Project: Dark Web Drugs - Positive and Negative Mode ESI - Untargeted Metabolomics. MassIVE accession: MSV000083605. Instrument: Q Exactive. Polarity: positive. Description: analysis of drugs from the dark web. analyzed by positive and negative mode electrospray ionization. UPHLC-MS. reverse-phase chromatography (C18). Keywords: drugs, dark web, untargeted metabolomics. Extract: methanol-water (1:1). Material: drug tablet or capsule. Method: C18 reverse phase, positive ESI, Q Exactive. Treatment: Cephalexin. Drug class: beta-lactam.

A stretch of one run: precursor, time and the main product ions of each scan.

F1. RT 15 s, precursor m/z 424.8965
90.977 100
220.934 55
226.091 2
288.922 32

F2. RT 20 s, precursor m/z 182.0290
116.966 14
130.982 14
144.997 14
156.997 8
159.013 100
175.007 3
176.981 3

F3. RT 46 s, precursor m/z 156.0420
72.937 7
73.938 2
74.097 18
113.964 6
114.965 5
115.965 2
130.063 11
132.959 3
132.977 3
156.042 100

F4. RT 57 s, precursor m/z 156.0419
72.937 6
73.938 3
74.097 13
113.964 6
114.966 6
115.964 3
130.063 13
132.958 3
132.975 3
156.042 100

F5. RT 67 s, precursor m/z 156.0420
72.937 5
74.097 15
96.938 2
113.964 5
114.965 3
115.964 3
130.063 12
131.974 3
132.976 3
156.042 100

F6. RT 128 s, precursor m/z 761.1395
62.982 19
78.959 27
158.019 73
195.051 13
201.990 29
253.038 100
392.064 52
414.047 16
461.706 9
689.662 8

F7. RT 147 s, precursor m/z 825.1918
62.982 4
187.974 8
195.050 36
202.998 29
204.006 5
289.829 4
378.102 6
424.091 100
431.101 4
595.738 4

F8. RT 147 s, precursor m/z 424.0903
62.982 17
117.003 4
143.008 7
170.018 3
187.975 41
195.050 70
202.998 63
204.006 5
378.104 15
424.091 100

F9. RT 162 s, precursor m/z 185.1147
84.960 82
102.970 15
116.002 4
117.979 4
120.965 3
120.981 6
143.996 13
162.007 18
180.017 3
185.114 100

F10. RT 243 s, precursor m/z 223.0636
129.901 20
144.175 24
146.808 18
176.981 24
199.170 24
199.996 43
223.063 100

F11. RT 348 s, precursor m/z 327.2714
69.070 4
77.006 10
89.060 7
95.016 100
97.123 4
121.119 3
222.898 4
295.749 4
310.310 13
327.271 34

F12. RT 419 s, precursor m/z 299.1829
159.813 6
187.193 5
299.182 100

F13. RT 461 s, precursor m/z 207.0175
115.964 100
116.972 5
124.086 6
133.974 36
148.087 2
156.991 6
165.114 6
165.991 7
166.097 2
184.001 15

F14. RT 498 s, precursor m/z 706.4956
57.070 15
250.816 4
300.812 5
327.077 13
383.140 32
439.202 64
495.265 100
551.327 39
607.391 31
663.450 18

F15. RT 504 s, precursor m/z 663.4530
57.070 25
76.111 3
277.941 3
327.077 24
383.140 47
439.202 65
495.265 100
551.327 49
607.389 18
663.452 4

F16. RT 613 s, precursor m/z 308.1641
90.977 4
121.966 4
138.993 4
204.019 3
210.008 4
227.035 12
228.019 11
229.014 13
251.034 4
268.061 100

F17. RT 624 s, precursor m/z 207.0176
62.896 4
115.964 100
124.087 9
133.975 43
148.086 5
165.113 8
165.991 12
184.001 19
201.933 7
